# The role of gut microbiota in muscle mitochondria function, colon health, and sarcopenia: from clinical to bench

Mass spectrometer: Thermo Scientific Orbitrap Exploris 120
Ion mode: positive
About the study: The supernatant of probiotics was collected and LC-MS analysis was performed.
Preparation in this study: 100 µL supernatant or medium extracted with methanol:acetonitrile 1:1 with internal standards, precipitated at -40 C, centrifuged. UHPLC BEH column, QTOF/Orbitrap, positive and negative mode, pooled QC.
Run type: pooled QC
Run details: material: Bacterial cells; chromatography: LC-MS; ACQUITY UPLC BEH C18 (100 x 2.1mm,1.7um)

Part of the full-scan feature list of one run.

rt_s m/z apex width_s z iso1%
20 645.4 2.6e7 3 - -
20 981.2 2.6e7 3 1 33
20 980.7 2.6e7 3 1 68
20 716.5 2.4e7 3 1 46
20 915.1 2.3e7 3 1 31
20 575.9 2.2e7 3 - -
20 1002.7 2.1e7 3 1 76
20 694.5 2.0e7 4 1 33
20 615.7 1.9e7 3 1 17
20 659.8 1.8e7 3 1 35
20 645.8 1.6e7 5 - -
20 703.8 1.6e7 3 1 25
20 747.8 1.6e7 3 1 35
20 916.7 1.6e7 3 1 56
20 674.4 1.5e7 3 1 30
20 674.8 1.5e7 3 - -
20 733.5 1.5e7 3 1 24
20 718.5 1.5e7 4 1 52
20 704.5 1.4e7 3 - -
20 689.1 1.2e7 3 1 41
20 660.4 1.2e7 3 - -
20 762.9 1.2e7 3 - -
20 719.2 1.1e7 4 - -
20 675.1 1.1e7 3 - -
20 733.8 1.1e7 3 - -
20 923.6 1.0e7 3 1 53
20 967.7 1.0e7 3 1 37
20 601.4 1.0e7 4 - -
20 601.1 1.0e7 4 - -
20 616.4 1.0e7 4 - -
20 631.1 9.9e6 3 - -
20 777.5 9.9e6 3 - -
20 945.7 9.8e6 3 1 40
20 967.2 9.8e6 3 1 71
20 748.5 9.7e6 4 - -
20 689.8 9.2e6 3 - -
20 813.5 9.2e6 3 1 32
20 1069.2 8.8e6 3 1 53
20 777.9 7.9e6 4 - -
20 586.7 7.9e6 4 - -
20 988.7 7.8e6 3 1 88
20 784.0 7.8e6 2 - -
20 1011.7 7.6e6 3 1 43
20 924.1 7.4e6 3 - -
20 944.6 7.3e6 3 - -
20 879.6 7.3e6 3 1 49
21 958.7 3.2e7 3 1 55
21 1003.2 2.9e7 3 1 27
21 937.2 2.6e7 3 1 39
21 1025.2 2.0e7 3 1 29
21 739.0 1.7e7 2 1 31
21 718.8 1.7e7 3 - -
21 1024.7 1.6e7 3 1 82
21 1047.2 1.6e7 3 1 32
21 704.2 1.5e7 3 1 22
21 1046.7 1.4e7 3 1 71
21 689.5 1.3e7 3 - -
21 1068.7 9.3e6 3 1 69
21 763.2 9.2e6 3 - -
21 791.9 8.1e6 3 1 34
22 736.4 1.5e7 5 - -
23 443.3 1.1e7 5 1 13
25 828.6 1.2e7 3 1 52
26 509.4 3.4e7 3 1 19
26 872.6 2.1e7 3 1 42
26 509.9 1.8e7 3 - -
26 169.1 1.6e7 3 - -
26 956.6 1.6e7 3 - -
26 1000.7 1.3e7 2 - -
26 553.4 6.2e7 3 1 25
26 531.4 5.7e7 3 1 24
26 553.9 4.0e7 2 - -
26 511.4 3.4e7 2 - -
26 531.9 3.3e7 3 - -
26 871.1 2.2e7 2 1 35
26 489.4 1.5e7 3 - -
26 826.6 1.4e7 3 1 56
26 849.1 1.3e7 3 1 29
26 1044.7 7.8e6 4 - -
27 597.4 7.6e7 3 - -
27 575.4 7.0e7 3 1 31
27 110.1 6.8e7 3 - -
27 619.4 5.1e7 3 1 26
27 915.1 5.0e7 3 1 26
27 575.9 4.9e7 3 - -
27 597.9 4.7e7 3 - -
27 914.6 4.6e7 3 1 60
27 892.6 4.1e7 3 1 53
27 533.4 4.0e7 3 - -
27 893.1 3.6e7 3 1 27
27 619.9 3.5e7 2 - -
27 555.4 3.3e7 4 - -
27 577.4 2.9e7 2 - -
27 870.6 2.7e7 3 1 61
27 848.6 1.8e7 3 1 45
27 923.6 1.7e7 3 1 46
27 901.1 1.1e7 3 1 74
27 901.6 1.1e7 3 1 60
27 879.6 1.0e7 3 - -
27 900.6 9.1e6 3 - -
27 878.6 8.6e6 3 - -
27 857.6 8.4e6 3 - -
27 913.6 7.8e6 4 - -
27 880.1 7.6e6 3 - -
27 562.4 7.6e6 2 - -
27 887.6 7.5e6 3 1 44
27 858.1 7.4e6 2 - -
28 981.2 6.3e7 3 1 25
28 959.2 5.8e7 3 1 27
28 958.7 5.4e7 3 1 65
28 937.2 5.2e7 3 1 28
28 980.7 5.1e7 3 1 75
28 936.7 4.7e7 3 1 66
28 641.4 3.0e7 4 - -
28 175.1 2.1e7 3 - -
28 663.4 2.1e7 2 1 37
28 641.9 1.8e7 3 - -
28 945.7 1.7e7 3 1 49
28 944.6 1.7e7 3 - -
28 967.7 1.5e7 4 1 40
28 663.9 1.4e7 3 - -
28 945.1 1.3e7 3 1 93
28 922.6 1.3e7 3 - -
28 966.7 1.3e7 3 - -
28 958.2 1.2e7 3 - -
28 968.2 1.2e7 3 - -
28 967.2 1.1e7 3 - -
28 923.1 1.1e7 3 - -
28 924.1 1.1e7 3 - -
28 158.1 1.0e7 3 - -
28 936.1 9.6e6 3 - -
28 935.6 9.2e6 3 - -
28 979.7 9.2e6 2 - -
28 1002.2 9.1e6 3 - -
28 660.1 8.3e6 4 - -
28 96.0 7.9e6 2 - -
28 931.6 7.6e6 3 1 57
28 953.7 7.4e6 4 1 61
28 932.1 7.3e6 3 - -
28 1003.2 4.5e7 3 1 33
28 1002.7 3.9e7 3 1 71
28 1025.2 3.7e7 3 1 25
28 1024.7 3.3e7 3 1 66
28 689.1 2.2e7 3 1 36
28 1046.7 2.1e7 4 1 87
28 689.5 2.0e7 3 1 14
28 674.8 1.4e7 4 1 16
28 674.5 1.4e7 5 1 37
28 689.8 1.3e7 3 - -
28 989.7 1.2e7 3 1 49
28 1011.7 1.1e7 3 1 51
28 990.2 1.1e7 3 - -
28 988.7 1.0e7 3 - -
28 100.1 1.0e7 4 - -
28 685.5 9.9e6 3 - -
28 989.2 9.4e6 3 - -
28 675.1 8.9e6 3 - -
28 1012.2 8.3e6 4 - -
28 1010.7 7.8e6 3 - -
28 1011.2 7.4e6 3 - -
29 704.2 2.8e7 4 1 19
29 703.8 2.7e7 4 1 40
29 1047.2 2.3e7 4 1 43
29 704.5 2.2e7 4 - -
29 1069.2 1.4e7 4 1 38
29 1068.7 1.3e7 4 1 80
29 695.1 9.2e6 4 - -
29 1033.7 7.5e6 7 1 40
30 718.8 3.7e7 4 1 15
30 733.5 3.6e7 4 1 10
30 718.5 3.2e7 4 1 44
30 733.2 3.0e7 5 1 51
30 733.8 2.4e7 4 - -
30 719.2 2.4e7 4 - -
30 724.5 1.1e7 4 - -
30 709.8 1.0e7 4 1 21
30 724.8 8.2e6 5 - -
30 710.2 7.5e6 4 - -
30 724.2 7.4e6 4 - -
30 732.8 7.4e6 4 - -
30 718.2 7.3e6 4 - -
30 195.1 3.9e7 3 1 8
30 748.2 2.6e7 5 1 20
30 747.8 2.4e7 5 1 39
30 748.5 1.9e7 5 - -
30 1091.2 8.9e6 5 1 50
30 1090.7 8.9e6 7 1 73
30 723.8 7.3e6 4 - -
31 123.1 7.6e7 3 1 5
31 762.9 1.9e7 5 - -
31 762.5 1.8e7 5 1 38
31 736.4 1.6e7 7 - -
31 777.2 1.1e7 7 - -
31 777.9 9.6e6 7 - -
31 151.1 8.1e6 3 - -
31 1113.3 7.8e6 7 1 39
32 763.2 1.5e7 5 - -
32 301.2 8.2e6 5 - -
32 239.1 5.5e7 3 1 13
32 777.5 1.3e7 7 1 18
